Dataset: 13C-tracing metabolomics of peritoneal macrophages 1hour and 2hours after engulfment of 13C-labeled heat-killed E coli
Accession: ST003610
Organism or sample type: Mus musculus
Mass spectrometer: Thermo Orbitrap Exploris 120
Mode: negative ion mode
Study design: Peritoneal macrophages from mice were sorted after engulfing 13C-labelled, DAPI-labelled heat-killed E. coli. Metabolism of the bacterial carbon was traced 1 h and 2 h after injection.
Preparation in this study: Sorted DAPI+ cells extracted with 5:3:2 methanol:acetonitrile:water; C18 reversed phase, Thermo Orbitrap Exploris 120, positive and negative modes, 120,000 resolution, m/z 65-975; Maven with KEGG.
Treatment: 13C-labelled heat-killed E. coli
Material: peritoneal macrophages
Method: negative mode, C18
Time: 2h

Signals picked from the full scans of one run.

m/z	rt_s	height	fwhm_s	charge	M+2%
863.565	218	7.0e4	1	-	-
753.564	218	6.7e4	2	-	-
655.455	218	3.6e5	21	1	-
108.902	218	1.9e5	20	-	-
389.293	218	1.8e5	4	-	-
714.508	218	1.0e5	3	-	-
413.231	218	9.9e4	3	-	-
187.061	218	9.7e4	3	-	-
248.582	218	9.7e4	6	-	-
654.462	218	4.5e5	26	-	-
83.025	218	3.5e5	2	-	-
537.394	218	2.5e5	20	1	-
339.230	218	7.8e4	8	-	-
202.082	218	7.7e4	4	-	-
160.868	218	7.2e4	2	-	-
99.926	219	3.4e5	6	-	-
422.150	219	1.4e5	11	-	-
837.486	219	8.3e4	3	-	-
222.125	219	7.6e4	2	-	-
501.248	219	7.3e4	2	-	-
845.610	219	1.3e5	7	-	-
615.371	219	7.2e4	2	-	-
70.946	219	7.1e4	5	-	-
127.341	219	1.4e5	6	-	-
526.377	219	8.2e4	2	-	-
365.250	219	3.7e5	4	-	-
315.254	219	1.3e5	5	-	-
481.115	219	8.8e4	4	-	-
369.268	220	3.7e5	11	-	-
509.384	220	2.6e5	3	-	-
534.354	220	1.7e5	6	-	-
791.543	220	1.4e5	7	-	-
395.239	220	1.1e5	4	-	-
816.532	220	9.2e4	4	-	-
256.846	220	7.7e4	1	-	-
753.546	220	7.1e4	2	-	-
505.375	220	6.8e4	2	-	-
367.269	220	6.6e5	4	-	-
446.242	220	4.4e5	26	-	-
617.482	220	1.5e5	4	-	-
169.016	220	9.6e4	2	-	-
415.211	220	8.5e4	6	-	-
822.579	220	3.2e5	4	-	-
681.544	220	2.3e5	5	-	-
402.141	220	1.5e5	13	-	-
335.296	220	1.3e5	1	-	-
237.098	220	1.2e5	8	-	-
763.511	220	9.8e4	6	-	-
778.577	220	9.3e4	2	-	-
716.524	220	9.0e4	2	-	-
166.994	220	8.5e4	7	-	-
551.363	220	7.8e4	5	-	-
365.252	221	2.5e5	4	-	-
115.921	221	1.1e5	2	-	-
688.581	221	2.1e5	4	-	-
845.632	221	1.2e5	10	-	-
535.403	221	2.5e5	9	-	-
278.055	221	2.0e5	5	-	-
773.634	221	1.5e5	13	-	-
161.100	221	1.3e5	3	-	-
840.532	221	1.1e5	5	-	-
734.535	221	9.4e4	2	-	-
579.358	221	4.6e5	5	-	-
766.540	221	4.0e5	9	-	-
453.271	221	3.4e5	4	-	-
389.293	221	2.4e5	4	-	-
160.938	221	1.5e5	2	-	-
766.572	221	1.1e5	7	-	-
88.284	221	8.5e4	3	-	-
714.544	221	7.6e4	2	-	-
876.506	222	3.7e5	10	1	30
849.642	222	2.7e5	5	-	-
377.299	222	2.6e5	5	-	-
474.388	222	2.5e5	6	-	-
417.341	222	2.5e5	9	-	-
535.413	222	2.1e5	5	-	-
407.266	222	1.8e5	5	-	-
558.333	222	1.0e5	8	-	-
585.529	222	9.2e4	4	-	-
444.262	222	8.6e4	2	-	-
365.164	222	3.3e5	5	-	-
762.508	222	2.3e5	5	-	-
902.522	222	1.9e5	10	1	-
742.539	222	1.8e5	4	-	-
268.059	222	1.5e5	11	-	-
698.471	222	1.3e5	2	2	-
687.478	222	1.3e5	2	-	-
259.119	222	1.1e5	3	-	-
187.061	222	1.0e5	4	-	-
739.534	222	1.0e5	5	-	-
443.141	222	8.2e4	1	-	-
767.564	222	7.2e4	2	-	-
728.560	222	5.7e5	19	1	-
748.529	222	4.4e5	7	-	-
285.083	222	4.4e5	19	-	-
128.035	222	4.1e5	3	-	-
128.010	222	3.9e5	5	-	-
329.288	222	3.8e5	4	-	-
241.073	222	3.3e5	6	-	-
765.569	222	2.2e5	4	-	-
852.506	222	1.8e5	5	1	72
780.568	222	1.8e5	4	-	-
752.560	222	1.5e5	2	1	-
597.368	222	1.5e5	4	-	-
306.197	222	1.5e5	3	-	-
547.422	222	1.4e5	6	-	-
468.136	222	1.4e5	3	-	-
231.087	222	1.4e5	3	-	-
366.217	222	1.4e5	2	-	-
711.478	222	1.3e5	3	-	-
759.618	222	1.3e5	5	-	-
371.138	222	1.2e5	4	-	-
700.529	222	1.2e5	10	-	-
714.508	222	1.1e5	3	-	-
189.077	222	1.0e5	3	-	-
675.497	222	1.0e5	2	-	-
465.308	222	8.6e4	4	-	-
804.576	222	6.6e5	3	1	20
701.594	222	6.1e5	9	1	-
467.287	222	5.6e5	9	1	-
88.004	222	5.1e5	2	-	-
773.532	222	4.6e5	15	1	-
287.994	222	4.2e5	4	-	-
816.576	222	4.2e5	2	1	-
762.529	222	3.8e5	2	1	-
687.579	222	3.7e5	5	-	-
792.576	222	3.4e5	3	1	-
425.186	222	3.3e5	10	-	-
673.463	222	3.0e5	2	2	-
101.024	222	3.0e5	7	-	-
132.954	222	2.6e5	6	-	-
75.009	222	2.5e5	2	-	-
699.478	222	2.5e5	2	2	-
87.009	222	2.4e5	4	-	-
712.487	222	2.0e5	2	2	-
200.986	222	1.9e5	2	-	-
751.548	222	1.6e5	2	-	-
782.498	222	1.5e5	1	-	-
770.570	222	1.4e5	4	-	-
761.581	222	1.4e5	3	-	-
701.513	222	1.3e5	2	-	-
215.033	222	1.3e5	3	-	-
929.606	222	1.3e5	5	-	-
307.194	222	1.3e5	8	-	-
864.575	222	1.3e5	2	-	-
273.979	222	1.2e5	10	-	-
288.073	222	1.2e5	6	-	-
850.491	222	1.2e5	8	-	-
863.565	222	1.0e5	4	-	-
785.670	222	9.7e4	2	-	-
97.328	222	9.5e4	11	-	-
219.088	222	9.2e4	2	-	-
245.103	222	8.9e4	2	-	-
174.042	222	7.0e4	3	-	-
760.514	223	6.3e5	2	1	-
130.957	223	6.0e5	8	-	-
103.040	223	5.4e5	3	-	-
885.550	223	4.7e5	2	1	-
232.925	223	4.2e5	2	-	-
830.592	223	4.2e5	3	1	-
871.691	223	4.1e5	2	1	-
836.545	223	4.0e5	2	1	-
737.537	223	3.0e5	8	1	-
814.561	223	2.7e5	2	1	-
94.981	223	2.7e5	2	-	-
172.958	223	2.5e5	2	-	-
480.310	223	2.2e5	3	-	-
857.676	223	2.0e5	3	1	-
401.130	223	2.0e5	2	-	-
823.583	223	1.9e5	3	-	-
389.326	223	1.9e5	4	-	-
467.232	223	1.9e5	2	-	-
767.542	223	1.8e5	5	-	-
403.325	223	1.7e5	4	-	-
389.322	223	1.7e5	4	-	-
673.482	223	1.6e5	1	-	-
647.466	223	1.6e5	1	-	-
299.044	223	1.6e5	3	-	-
331.284	223	1.5e5	5	-	-
685.463	223	1.5e5	2	2	-
611.384	223	1.5e5	16	-	-
850.647	223	1.4e5	9	3	-
123.984	223	1.4e5	2	-	-
824.576	223	1.4e5	3	-	-
87.617	223	1.4e5	2	-	-
536.406	223	1.3e5	3	-	-
159.066	223	1.3e5	5	-	-
580.360	223	1.3e5	7	-	-
459.045	223	1.2e5	1	-	-
367.216	223	1.2e5	5	-	-
215.093	223	1.1e5	2	-	-
160.868	223	9.0e4	3	-	-
418.344	223	8.9e4	2	-	-
834.529	223	4.4e5	2	1	-
830.958	223	3.1e5	2	2	-
838.955	223	2.7e5	2	2	-
341.109	223	2.7e5	2	-	-
387.115	223	2.6e5	2	-	-
366.223	223	2.5e5	2	-	-
121.030	223	2.2e5	3	-	-
